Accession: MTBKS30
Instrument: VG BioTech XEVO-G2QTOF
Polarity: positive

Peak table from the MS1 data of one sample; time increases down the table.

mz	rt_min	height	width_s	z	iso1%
293.211	6.77	2.3e2	7	-	-
188.956	6.77	1.9e2	4	-	-
431.225	6.78	5.0e2	5	-	-
265.157	6.78	3.6e2	4	-	-
171.996	6.78	1.7e2	3	-	-
130.052	6.78	1.3e2	6	-	-
184.987	6.81	2.6e2	15	-	-
130.967	6.81	2.5e2	5	-	-
541.218	6.81	2.0e2	5	-	-
139.987	6.81	1.7e2	6	-	-
502.290	6.81	1.4e2	6	-	-
506.305	6.82	3.3e2	10	-	-
431.216	6.82	2.1e2	4	-	-
978.574	6.82	1.6e2	5	-	-
251.182	6.82	1.6e2	6	-	-
516.326	6.82	1.6e2	4	-	-
109.102	6.82	1.3e2	4	-	-
527.233	6.83	4.0e2	8	-	-
436.255	6.83	3.0e2	2	-	-
992.568	6.83	2.1e2	2	-	-
337.270	6.83	1.7e2	5	-	-
567.223	6.83	1.6e2	14	-	-
419.254	6.84	3.3e2	4	-	-
534.343	6.84	2.3e2	7	-	-
417.241	6.84	1.8e2	4	-	-
488.305	6.85	4.8e2	4	-	-
169.977	6.85	3.4e2	7	-	-
419.260	6.85	2.6e2	4	-	-
156.989	6.85	1.8e2	7	-	-
155.105	6.85	1.5e2	3	-	-
91.506	6.85	1.4e2	14	-	-
646.345	6.86	2.4e2	5	-	-
228.197	6.86	1.5e2	10	-	-
634.325	6.87	3.7e2	8	1	32
281.158	6.87	2.7e2	8	-	-
111.524	6.87	1.8e2	13	-	-
527.219	6.90	3.7e2	7	-	-
498.254	6.90	3.5e2	8	-	-
530.319	6.90	3.3e2	6	1	35
151.074	6.90	3.1e2	6	-	-
171.078	6.90	3.0e2	8	-	-
991.568	6.90	2.8e2	9	-	-
107.085	6.90	2.8e2	7	-	-
528.232	6.90	2.0e2	9	-	-
1015.518	6.90	1.7e2	10	-	-
95.086	6.90	1.5e2	9	-	-
1018.578	6.95	5.1e2	9	-	-
518.315	6.95	4.1e2	7	-	-
304.625	6.95	4.0e2	6	-	-
263.140	6.95	2.5e2	11	-	-
498.231	6.95	1.5e2	9	-	-
110.020	6.99	3.1e2	21	-	-
530.305	6.99	2.5e2	10	-	-
128.947	6.99	1.3e2	6	-	-
185.153	7.00	1.5e2	4	-	-
974.569	7.01	6.1e2	2	-	-
417.236	7.01	2.8e2	7	-	-
571.331	7.01	2.3e2	6	-	-
423.284	7.01	1.9e2	6	-	-
526.239	7.01	1.7e2	3	-	-
171.150	7.01	1.6e2	12	-	-
183.141	7.01	1.3e2	7	-	-
996.495	7.02	3.0e2	3	-	-
509.213	7.02	3.0e2	3	-	-
976.570	7.02	2.6e2	3	-	-
163.040	7.02	1.6e2	2	-	-
417.243	7.03	5.0e2	6	-	-
451.244	7.03	5.0e2	3	-	-
111.521	7.03	2.2e2	9	-	-
517.337	7.03	2.2e2	5	-	-
188.959	7.03	1.8e2	4	-	-
995.469	7.03	1.7e2	5	-	-
423.294	7.03	1.6e2	4	-	-
223.065	7.03	1.6e2	5	-	-
509.233	7.04	5.1e2	8	1	30
153.129	7.04	2.8e2	5	-	-
518.307	7.04	2.2e2	4	-	-
490.310	7.04	1.5e2	5	-	-
517.346	7.04	3.1e2	3	-	-
677.258	7.04	1.5e2	4	-	-
592.349	7.04	1.4e2	4	-	-
90.506	7.05	3.5e2	4	-	-
186.980	7.05	2.5e2	7	-	-
455.282	7.05	1.8e2	6	-	-
112.518	7.08	2.9e2	3	-	-
130.010	7.08	1.9e2	3	-	-
199.167	7.08	1.5e2	3	-	-
324.219	7.08	2.3e2	5	-	-
156.991	7.08	2.2e2	1	-	-
533.326	7.08	1.8e2	5	-	-
530.321	7.08	1.5e2	2	-	-
171.143	7.08	1.4e2	7	-	-
504.293	7.09	4.8e2	4	-	-
451.256	7.09	2.1e2	2	-	-
165.129	7.09	1.4e2	1	-	-
171.993	7.09	1.3e2	3	-	-
190.956	7.09	2.0e2	6	-	-
223.986	7.09	1.4e2	4	-	-
90.509	7.10	1.3e2	2	-	-
214.089	7.10	1.3e2	3	-	-
470.259	7.10	2.5e2	1	-	-
149.931	7.10	1.9e2	8	-	-
130.051	7.10	1.6e2	7	-	-
516.321	7.10	1.5e2	2	-	-
131.532	7.10	1.3e2	2	-	-
532.324	7.10	5.0e2	1	-	-
301.184	7.10	3.1e2	2	-	-
504.311	7.10	2.5e2	2	-	-
525.217	7.10	2.2e2	2	-	-
158.961	7.11	5.7e2	23	-	-
268.181	7.11	1.8e2	1	-	-
186.982	7.11	2.2e2	4	-	-
139.988	7.12	3.0e2	2	-	-
188.956	7.12	1.8e2	3	-	-
147.930	7.12	1.8e2	4	-	-
327.200	7.12	1.3e2	2	-	-
486.285	7.12	2.8e2	2	-	-
526.231	7.12	1.3e2	3	-	-
251.204	7.12	1.9e2	2	-	-
305.126	7.12	1.8e2	1	-	-
286.191	7.13	2.3e2	3	-	-
268.177	7.13	2.6e2	3	-	-
195.991	7.13	1.5e2	2	-	-
267.175	7.14	6.0e2	5	-	-
487.272	7.14	3.3e2	4	-	-
182.964	7.14	1.4e2	4	-	-
184.986	7.14	3.7e2	16	-	-
111.523	7.14	2.4e2	2	-	-
128.951	7.14	1.7e2	9	-	-
265.162	7.14	1.5e2	1	-	-
148.060	7.14	1.5e2	8	-	-
184.984	7.14	4.7e2	12	-	-
255.158	7.14	2.4e2	2	-	-
110.018	7.14	2.2e2	2	-	-
516.338	7.14	1.7e2	2	-	-
147.115	7.14	1.5e2	2	-	-
433.231	7.15	1.9e2	2	-	-
188.958	7.15	1.8e2	12	-	-
199.170	7.15	1.8e2	5	-	-
224.162	7.15	1.4e2	2	-	-
488.303	7.16	4.3e2	2	-	-
211.172	7.16	1.7e2	4	-	-
489.300	7.16	1.7e2	2	-	-
185.154	7.16	1.4e2	3	-	-
436.249	7.16	2.8e2	5	-	-
419.257	7.16	2.5e2	4	-	-
509.235	7.16	2.0e2	3	-	-
467.246	7.16	1.6e2	3	-	-
485.259	7.17	3.5e2	2	-	-
417.244	7.17	2.5e2	2	-	-
420.262	7.17	1.5e2	4	-	-
284.613	7.17	2.7e2	3	-	-
125.096	7.17	1.5e2	2	-	-
533.320	7.17	1.5e2	3	-	-
977.570	7.18	5.8e2	3	1	52
139.987	7.18	3.2e2	5	-	-
111.520	7.18	2.6e2	9	-	-
437.261	7.18	1.9e2	2	-	-
143.039	7.18	1.5e2	2	-	-
199.166	7.18	1.4e2	7	-	-
182.960	7.18	1.3e2	3	-	-
488.293	7.19	3.0e2	3	-	-
507.310	7.19	2.4e2	4	-	-
167.143	7.20	2.1e2	2	-	-
285.613	7.20	1.3e2	3	-	-
147.930	7.21	2.1e2	6	-	-
397.219	7.21	3.1e2	7	-	-
113.018	7.21	1.3e2	8	-	-
91.502	7.21	1.3e2	6	-	-
295.205	7.25	3.2e2	5	-	-
169.083	7.25	2.4e2	8	-	-
975.497	7.25	2.0e2	5	-	-
195.994	7.25	1.3e2	7	-	-
515.317	7.26	4.7e2	7	-	-
500.303	7.26	3.5e2	5	-	-
281.154	7.26	2.0e2	8	-	-
254.085	7.26	1.6e2	6	-	-
167.140	7.26	1.3e2	6	-	-
163.040	7.27	2.5e2	11	-	-
171.149	7.27	2.0e2	8	-	-
190.960	7.28	2.2e2	8	-	-
269.189	7.28	1.4e2	4	-	-
149.928	7.28	1.3e2	7	-	-
417.241	7.28	1.3e2	4	-	-
110.021	7.30	2.4e2	10	-	-
490.322	7.30	1.6e2	3	-	-
285.185	7.30	1.4e2	4	-	-
437.264	7.30	5.0e2	1	1	40
130.008	7.30	2.6e2	9	-	-
267.169	7.30	2.4e2	2	-	-
171.139	7.30	1.9e2	1	-	-
169.976	7.31	2.2e2	4	-	-
455.275	7.31	2.0e2	7	-	-
567.220	7.31	1.4e2	3	-	-
186.954	7.31	1.8e2	15	-	-
182.960	7.32	2.0e2	4	-	-
253.217	7.32	1.5e2	2	-	-
139.986	7.32	1.9e2	2	-	-
158.986	7.32	1.5e2	2	-	-
113.015	7.32	1.4e2	2	-	-
